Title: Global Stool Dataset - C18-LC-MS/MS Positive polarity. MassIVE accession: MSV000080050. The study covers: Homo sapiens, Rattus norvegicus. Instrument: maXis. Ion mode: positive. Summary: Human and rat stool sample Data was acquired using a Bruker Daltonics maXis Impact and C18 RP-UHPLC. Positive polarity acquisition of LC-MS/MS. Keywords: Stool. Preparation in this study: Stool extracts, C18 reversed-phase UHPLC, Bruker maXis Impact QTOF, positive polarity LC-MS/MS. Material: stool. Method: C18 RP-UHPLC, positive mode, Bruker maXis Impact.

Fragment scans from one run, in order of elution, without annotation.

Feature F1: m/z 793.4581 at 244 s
strong (>30%): 129.1042 173.1305 226.1219 244.1327 444.2520 591.3230 704.4092 793.4582
medium (5-30%): 201.1263 231.1521 316.1551 391.2038 478.3108 563.3276 573.3121 592.3243 593.3342 705.4104

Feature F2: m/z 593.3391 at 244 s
strong (>30%): 129.1021 136.0769 185.1670 201.1284 213.1618 244.1323 279.1366
medium (5-30%): 120.0824 173.1330 180.1033 187.1092 214.1658 263.1084 280.1390 312.2296 313.2362 591.3113 593.3389

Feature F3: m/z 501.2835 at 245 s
strong (>30%): 129.1042 157.1357 159.0939 170.0621 186.1263
medium (5-30%): 130.0665 132.0831 141.1037 160.0970 169.0990 185.1310 214.1214 244.1103 267.1852 285.1959 355.1815 372.2094 471.2787

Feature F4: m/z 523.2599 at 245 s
strong (>30%): 110.0731 120.0829 191.1202
medium (5-30%): 121.0855 136.0784 171.1513 181.1104 192.1225 199.1461 203.0688 209.1059 219.1157 223.1573 237.1271 251.1531 260.0919 322.1931 384.1930

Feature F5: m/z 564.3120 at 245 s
strong (>30%): 120.0827 217.1214
medium (5-30%): 201.1254 218.1240 330.1862 364.1916
weak (<5%): 173.1310 183.1160 199.1101

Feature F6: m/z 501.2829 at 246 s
strong (>30%): 110.0728 129.1040 156.0784 157.1358 159.0938 170.0622 186.1261
medium (5-30%): 120.0825 130.0666 132.0828 141.1036 214.1207 244.1105 267.1851 285.1970 355.1811 400.1671 471.2797

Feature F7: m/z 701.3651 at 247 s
strong (>30%): 130.0513 141.1036 148.0618 159.0944 205.0845 245.0792 262.1052 272.1778 300.1752
medium (5-30%): 115.0501 129.1053 170.0482 186.1256 187.0773 214.1201 273.1815 361.1750 584.3622

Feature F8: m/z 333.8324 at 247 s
strong (>30%): 110.0730 120.0827 156.0785
medium (5-30%): 103.0560 111.0755 121.0858 162.1046 166.0636 201.1244 207.1258 212.1205 225.1012 235.1204 243.1122 257.1435
weak (<5%): 285.1367

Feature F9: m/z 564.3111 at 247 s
strong (>30%): 120.0821 187.1105 217.1206
medium (5-30%): 110.0724 133.0891 157.1383 173.1321 180.1052 183.1163 199.1093 201.1258 218.1249 243.1252 280.1423 364.1940 365.1980 393.2349 453.2344

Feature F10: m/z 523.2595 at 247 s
strong (>30%): 110.0732 120.0819 129.1039 136.0768 191.1195 209.1062 237.1261
medium (5-30%): 116.0720 157.0621 171.1505 181.1111 199.1463 203.0693 223.1560 235.1187 247.1313 322.1910 384.1904

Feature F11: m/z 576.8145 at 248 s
strong (>30%): 110.0731 141.1041 169.0987 227.1161 298.1429 494.2791
medium (5-30%): 120.0820 183.1503 201.0900 209.1048 211.1465 228.1150 249.1265 268.1696 270.1491 326.1889 495.2858 520.2695

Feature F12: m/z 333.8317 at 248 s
strong (>30%): 110.0732 120.0823 156.0781
medium (5-30%): 103.0560 121.0863 162.1042 166.0617 179.0945 180.1031 197.1048 201.1245 207.1276 212.1182 225.0978 235.1196 243.1114 257.1396 285.1371

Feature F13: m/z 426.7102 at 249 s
strong (>30%): 110.0738 120.0824 141.1086 180.1055 217.1015 251.1488 267.1184 273.1250
medium (5-30%): 134.0958 139.0383 154.0875 175.0793 187.0937 197.1274 245.1326 255.1133 265.1168 314.1626

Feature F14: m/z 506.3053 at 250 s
strong (>30%): 120.0828 166.0884 171.1147 185.1670 213.1627 270.1846
medium (5-30%): 101.0725 129.0667 167.0912 186.1696 214.1635 237.1258 242.1517 271.1873 294.1484 313.2274 341.2227 407.2344

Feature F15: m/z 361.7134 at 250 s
strong (>30%): 120.0826 129.1041 173.1308 209.0946 226.1212
medium (5-30%): 128.1089 130.1064 139.0881 174.1338 184.1102 186.1290 227.1092 231.1500 244.1322 258.1633 279.1729 304.1681
weak (<5%): 201.1269

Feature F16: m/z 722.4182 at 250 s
strong (>30%): 129.1039 173.1297 226.1211 244.1320 591.3223 722.4180
medium (5-30%): 120.0825 201.1254 209.0942 245.1347 316.1529 391.2027 407.2697 444.2521 522.2990 563.3274 573.3088 592.3247

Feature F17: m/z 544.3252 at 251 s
strong (>30%): 120.0824 129.1038 173.1295 244.1326 371.2098
medium (5-30%): 110.0727 116.0726 147.1142 149.0609 164.0733 197.1317 209.0970 211.1564 215.1077 226.1238 299.2226 419.1869 468.2605

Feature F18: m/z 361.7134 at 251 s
strong (>30%): 120.0827 129.1042 173.1304
medium (5-30%): 128.1086 130.1068 139.0885 174.1329 184.1096 209.0942 226.1211 244.1319 258.1620 279.1727 304.1690
weak (<5%): 198.1263 227.1072 231.1512

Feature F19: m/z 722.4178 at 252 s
strong (>30%): 129.1042 173.1306 226.1214 244.1318 591.3225 722.4199
medium (5-30%): 201.1257 209.0943 231.1512 245.1338 316.1535 391.2027 407.2706 444.2511 522.3012 563.3234 573.3069 592.3239

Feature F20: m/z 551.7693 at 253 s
strong (>30%): 110.0726 120.0823
medium (5-30%): 121.0855 181.1097 191.1198 207.1142 209.1049 223.1570 251.1531 260.0901 384.1912 455.2298
weak (<5%): 101.0721 235.1101 276.1367 322.1897 351.2162 494.2401

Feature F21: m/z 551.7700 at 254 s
strong (>30%): 110.0727 120.0825
medium (5-30%): 121.0849 129.0665 181.1099 207.1149 209.1052 223.1575 251.1521 260.0898 322.1914 384.1920
weak (<5%): 101.0714 192.0788 203.0687 385.1947 455.2289 494.2379

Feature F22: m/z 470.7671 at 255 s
strong (>30%): 120.0825
medium (5-30%): 103.0560 121.0855 129.1031 130.0874 147.1141 171.1140 181.0989 199.1097 207.1149 230.1513 233.1672 248.1638 261.1625 282.1485 349.2115 446.2663
weak (<5%): 447.2676

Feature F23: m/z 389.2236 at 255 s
strong (>30%): 146.0616 188.0724
medium (5-30%): 132.0825 144.0819 157.1349 159.0926 189.0750 205.0985

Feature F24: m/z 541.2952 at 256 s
strong (>30%): 110.0727 120.0822 141.1039 169.0987 223.1573 251.1520 286.1791 298.1429
medium (5-30%): 138.0678 170.1013 178.1357 189.1250 224.1605 231.1149 252.1558 287.1838 419.2428 445.2124

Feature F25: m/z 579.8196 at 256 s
strong (>30%): 129.1040 141.1039 159.0930 186.1259 214.1201 272.1776
medium (5-30%): 130.0661 132.0821 142.1055 183.1145 187.0880 217.0828 229.1191 245.0787 267.1842 285.1949 300.1721 372.2054

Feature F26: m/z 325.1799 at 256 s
strong (>30%): 136.0774 164.0724
medium (5-30%): 137.0797 165.0760 182.0830

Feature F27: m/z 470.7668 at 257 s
strong (>30%): 120.0815 129.1039 180.1032 446.2629
medium (5-30%): 110.0728 121.0835 164.0720 171.1156 181.1025 199.1081 207.1125 226.1155 233.1668 235.1127 248.1633 261.1619 282.1444 469.2354

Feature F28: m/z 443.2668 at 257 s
strong (>30%): 102.0564 115.0519 129.1038 155.0828 157.1347 159.0919 172.1087 187.0731 197.1049 199.1824 227.1790 244.0940 245.1872 310.1896 345.2286
medium (5-30%): 141.0671 173.0932 327.2181

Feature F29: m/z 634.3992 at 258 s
strong (>30%): 120.0811 129.1035 234.1235 262.1204 286.1601 503.3039 634.3988
medium (5-30%): 130.0662 180.1034 217.0969 251.1523 276.1711 287.1634 373.1881 373.2860 390.2151 452.2251 504.3029

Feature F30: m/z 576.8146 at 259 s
strong (>30%): 141.1040 169.0988 209.1059 286.1795 322.1914
medium (5-30%): 110.0727 120.0822 166.0628 170.1021 181.1096 189.1248 192.0789 210.1084 231.1151 287.1819 298.1426 323.1935 445.2140

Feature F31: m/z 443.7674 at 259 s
strong (>30%): 102.0566 110.0722 115.0515 120.0821 129.1034 136.0779 157.1359 159.0927 170.0600 185.1640 186.1246 197.1031 199.1824 213.1608 227.1779 244.0969
medium (5-30%): 130.0679 187.0719

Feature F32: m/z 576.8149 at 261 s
strong (>30%): 141.1036 169.0987 209.1055 286.1790 322.1911
medium (5-30%): 110.0724 120.0819 136.0881 166.0635 181.1095 189.1254 192.0786 210.1082 287.1816 298.1428 323.1940 376.2021 528.2528

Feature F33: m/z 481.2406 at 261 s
strong (>30%): 110.0728 120.0819
medium (5-30%): 111.0757 118.0878 129.1037 139.0533 156.0788 166.0612 180.1041 183.1133 195.0864 217.1355 229.1222 235.1208 257.1387 285.1403 468.2289 479.2486

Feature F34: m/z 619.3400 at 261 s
strong (>30%): 187.1094
medium (5-30%): 110.0727 120.0821 169.0997 180.1013 181.1104 188.1116 209.1047 209.1422 251.1544 298.1458 322.1920 365.2306 393.2286 394.2358 478.3194 506.3135 507.3176

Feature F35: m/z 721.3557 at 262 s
strong (>30%): 351.1719 397.1807
medium (5-30%): 110.0720 120.0841 129.1026 155.0747 169.0981 180.1023 190.0862 226.1199 228.1325 244.1354 253.1401 316.1593 352.1773 389.2094 398.1829 591.3228

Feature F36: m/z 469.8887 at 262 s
strong (>30%): 110.0730 120.0819 136.0777 235.1212 237.1250
medium (5-30%): 129.1033 166.0640 180.1039 192.1063 195.0911 197.1033 207.1247 212.1229 236.1241 238.1279 248.1671 300.1342 400.1666

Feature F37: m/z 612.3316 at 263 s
strong (>30%): 110.0726 141.1035 169.0987 280.1438 286.1788 393.2290
medium (5-30%): 120.0817 170.1016 180.1037 189.1255 223.1574 251.1535 262.1342 281.1456 287.1829 298.1435 365.2341 394.2296

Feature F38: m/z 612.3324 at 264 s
strong (>30%): 110.0727 141.1034 169.0984 280.1428 286.1789 393.2260
medium (5-30%): 120.0825 180.1027 189.1254 223.1571 251.1527 262.1323 281.1474 287.1835 298.1407 365.2347 394.2329 561.3225

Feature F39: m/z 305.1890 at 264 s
strong (>30%): 180.1037
medium (5-30%): 120.0825 121.0897 138.0925 181.1060

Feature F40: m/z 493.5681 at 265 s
strong (>30%): 110.0722 120.0824 136.0776 180.1020 235.1187 237.1266
medium (5-30%): 129.1035 166.0623 174.0916 181.1131 192.1048 193.1003 195.0888 207.1246 209.1042 219.1122 238.1215 269.1618

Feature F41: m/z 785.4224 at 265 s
strong (>30%): 785.4246
medium (5-30%): 180.1027
weak (<5%): 120.0833 133.0833 139.0367 156.0771 173.0910 181.1044 225.0940 235.1125 237.1276 255.0581 262.1014 286.1779 305.1917 309.1378 350.1577 358.1614

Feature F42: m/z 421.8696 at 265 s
strong (>30%): 110.0725 120.0820 136.0771 156.0776 235.1201 237.1256
medium (5-30%): 119.0504 166.0625 174.0925 192.1027 207.1254 225.0998 243.1105 257.1419 263.1048 285.1378 382.1559 400.1643

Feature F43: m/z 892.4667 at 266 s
strong (>30%): 284.1420 531.2630 532.2646
medium (5-30%): 136.0767 159.0924 199.1455 248.1265 256.1466 285.1444 385.1917 386.1946 434.2093 513.2502 533.2669 694.3276 695.3286 746.3938 892.4658

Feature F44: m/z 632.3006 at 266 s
strong (>30%): 110.0721 156.0780 235.1216 237.1252 265.1204
medium (5-30%): 120.0831 136.0764 166.0632 180.1030 207.1250 238.1269 243.1115 378.1823 378.6819 382.1868 426.7077 497.2197 618.2959

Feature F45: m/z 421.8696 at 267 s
strong (>30%): 110.0725 120.0821 136.0769 156.0783 235.1202 237.1251
medium (5-30%): 137.0787 162.1045 166.0620 174.0921 192.1032 207.1257 225.1002 238.1278 243.1104 257.1435 285.1373 400.1640

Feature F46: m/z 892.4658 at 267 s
strong (>30%): 284.1418 531.2612
medium (5-30%): 136.0770 159.0931 171.1505 199.1456 248.1262 256.1451 257.1499 285.1456 385.1906 434.2070 447.2051 513.2529 532.2645 694.3262 695.3276 892.4661

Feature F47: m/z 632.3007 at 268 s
strong (>30%): 120.0819 156.0782 180.1031 235.1193 237.1242 265.1198
medium (5-30%): 110.0714 129.1037 136.0769 166.0624 193.1006 207.1246 225.0975 238.1258 378.1819 426.7059 500.2401 618.2854

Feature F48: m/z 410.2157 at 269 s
strong (>30%): 120.0827 206.1017 251.1232
medium (5-30%): 104.0542 105.0712 121.0856 130.0665 132.0824 158.0981 203.1191 207.1048 252.1263 279.1725
weak (<5%): 103.0555 177.1024 279.1177

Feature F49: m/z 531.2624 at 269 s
strong (>30%): 120.0821 166.0872
medium (5-30%): 112.0878 119.0824 121.0854 167.0897 207.1135 230.1151 235.1096 253.1192 259.1566 267.1508 268.1427 326.6840 369.1933 386.2192 387.2195 505.2894

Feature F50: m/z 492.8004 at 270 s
strong (>30%): 110.0718 120.0801 126.0940 136.0770 157.0998 159.0747 166.0878 180.1018 186.0829 187.0730 197.1058 201.0908 214.1198 244.0956 310.1919 315.1338 345.2209 458.3106

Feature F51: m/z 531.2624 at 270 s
strong (>30%): 120.0822 166.0878
medium (5-30%): 112.0882 119.0821 121.0860 167.0911 180.1040 186.0879 207.1146 230.1158 253.1203 259.1570 267.1526 268.1427 326.6831 369.1897 386.2207 505.2924

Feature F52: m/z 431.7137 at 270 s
strong (>30%): 110.0725 120.0817 166.0626 235.1208 400.1667
medium (5-30%): 103.0553 106.0510 121.0861 162.1033 207.1248 217.1348 236.1241 257.1405 285.1386 338.1630 364.1798 382.1558 382.1884

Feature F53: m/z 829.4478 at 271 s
strong (>30%): 829.4481
medium (5-30%): 164.0729 180.1034 182.0848
weak (<5%): 110.0706 136.1152 155.0788 166.0626 168.1035 196.1023 230.1577 295.1450 305.1919 389.0801 472.2664 623.3228 827.3239 827.3757

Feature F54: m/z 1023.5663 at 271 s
strong (>30%): 1023.5661
weak (<5%): 133.0857 134.0900 177.1145 182.0797 207.0523 225.1106 243.1288 245.1325 287.1532 331.1776 333.1804 375.1979 465.1429 531.2559 558.2230 796.9399 1020.6018

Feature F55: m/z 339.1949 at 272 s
strong (>30%): 136.0770 164.0723
medium (5-30%): 165.0751 182.0824
weak (<5%): 137.0801

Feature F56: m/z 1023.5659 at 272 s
strong (>30%): 1023.5658
weak (<5%): 129.1001 133.0867 147.1126 177.1129 180.1043 182.0805 213.1051 217.1050 240.1370 244.1037 288.1512 305.1912 331.1729 404.1941 490.2134 517.3224 1019.5934

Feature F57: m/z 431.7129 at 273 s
strong (>30%): 110.0724 120.0814 136.0802 166.0596 180.1019 209.1064 235.1178 400.1664
medium (5-30%): 107.0475 162.0966 164.0684 171.0762 212.1051 232.1082 236.1230 257.1400 295.1221 382.1939

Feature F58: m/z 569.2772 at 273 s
strong (>30%): 110.0725 136.0765 237.1254
medium (5-30%): 118.0874 120.0825 166.0634 183.1148 192.1042 207.1252 225.0998 229.1209 235.1204 238.1285 265.1194 285.1355 400.1690 497.2214 567.3041

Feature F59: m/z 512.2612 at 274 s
strong (>30%): 129.0684 155.0827 173.0788 180.1019 217.1057 373.1409 374.1458
medium (5-30%): 110.0724 120.0823 136.0741 166.0873 167.0902 168.1026 185.1625 227.1120 269.1326 393.2111 438.2258

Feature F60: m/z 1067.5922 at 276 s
strong (>30%): 1067.5941
weak (<5%): 133.0873 134.0905 175.0999 177.1109 180.1012 182.0798 243.1265 247.1428 273.1408 287.1494 305.1860 344.1894 403.2039 486.2676 989.8333 1047.6329 1064.6353

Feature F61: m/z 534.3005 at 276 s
strong (>30%): 110.0732 111.0443 126.0909 129.1026 133.0861 166.0874 173.1303 177.1133 180.1037 217.1064 242.1145 244.1317 261.1307 305.1608 349.1884 393.2123 394.2208 437.2411

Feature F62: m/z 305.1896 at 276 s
strong (>30%): 180.1041
medium (5-30%): 108.0822 120.0822 121.0895 124.0773 138.0926 162.0925 166.0875 181.1072 245.1673
weak (<5%): 167.0940

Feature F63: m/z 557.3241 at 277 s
strong (>30%): 183.1147 201.1255 244.0951 458.3146
medium (5-30%): 102.0557 138.0931 156.1034 187.0727 197.1046 201.0892 202.1291 211.1097 229.1204 268.1315 310.1899 315.1339 325.1533 459.3158

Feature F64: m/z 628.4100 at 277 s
strong (>30%): 166.0868 180.1032 199.1823 305.1895
medium (5-30%): 120.0797 138.0926 168.1028 172.0735 181.1063 187.1441 201.1262 215.1393 227.1771 245.1677 285.1584 306.1919 384.2288 427.2932

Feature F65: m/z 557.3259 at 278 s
strong (>30%): 183.1146 201.1254 244.0954 458.3143
medium (5-30%): 102.0566 115.0515 156.1030 187.0735 197.1051 201.0884 202.1275 211.1096 229.1205 268.1306 310.1909 315.1332 325.1544 459.3164

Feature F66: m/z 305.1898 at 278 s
strong (>30%): 180.1036
medium (5-30%): 108.0819 120.0821 121.0895 124.0770 138.0927 162.0931 166.0877 181.1070 245.1675
weak (<5%): 95.0860 167.0939

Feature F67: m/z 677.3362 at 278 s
strong (>30%): 110.0716 131.0823 157.1349 159.0778 180.1026 203.1406 209.1049 212.1050 305.1890 308.1740 476.2095 476.7089 538.2309 669.2746 670.2750
medium (5-30%): 254.1526 290.1717 440.6863

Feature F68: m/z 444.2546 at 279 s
strong (>30%): 301.1579
medium (5-30%): 134.0607 150.0560 152.0717 154.0869 166.0881 168.1034 180.1038 227.1176 228.1266 229.1350 241.1351 283.1454 299.1428 302.1614 317.1526 426.2415 444.2544

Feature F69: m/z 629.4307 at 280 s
strong (>30%): 180.1036 187.1459 199.1822 215.1408 227.1778 305.1887
medium (5-30%): 166.0878 200.1843 201.1236 203.1403 228.1797 296.1989 304.1897 306.1909 314.2101 326.2480 409.2857 427.2956

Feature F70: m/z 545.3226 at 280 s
strong (>30%): 133.0866 155.0700 177.1117 180.1034 243.1260
medium (5-30%): 99.0446 110.0736 111.0445 113.0616 129.1044 137.0595 157.0905 181.1063 195.1264 206.1204 207.1276 375.2000 404.2220

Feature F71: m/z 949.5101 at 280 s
strong (>30%): 270.1823 341.2220 488.2927 860.4641 949.5080
medium (5-30%): 120.0816 180.1033 182.0822 185.1673 260.0898 305.1889 373.1757 460.2953 609.2972 648.3066 690.3593 747.3723 861.4547

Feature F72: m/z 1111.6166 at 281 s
strong (>30%): 1111.6174
medium (5-30%): 133.0847 305.1883
weak (<5%): 134.0931 177.1136 178.1169 180.1036 182.0800 199.0950 243.1198 287.1504 306.1918 332.1830 357.2475 421.2440 1090.6447 1091.6725 1107.6730

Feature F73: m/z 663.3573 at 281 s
strong (>30%): 302.1532
medium (5-30%): 136.0767 171.1501 199.1459 205.0990 233.1304 261.1255 303.1555 465.2187 466.2221
weak (<5%): 188.0719

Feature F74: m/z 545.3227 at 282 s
strong (>30%): 110.0713 133.0871 177.1143 180.1040 196.1094 206.1199 256.1317 345.1805 404.2229 542.7923
medium (5-30%): 111.0460 116.0691 137.0616 155.0724 199.1038 207.1206 327.1674 331.1796
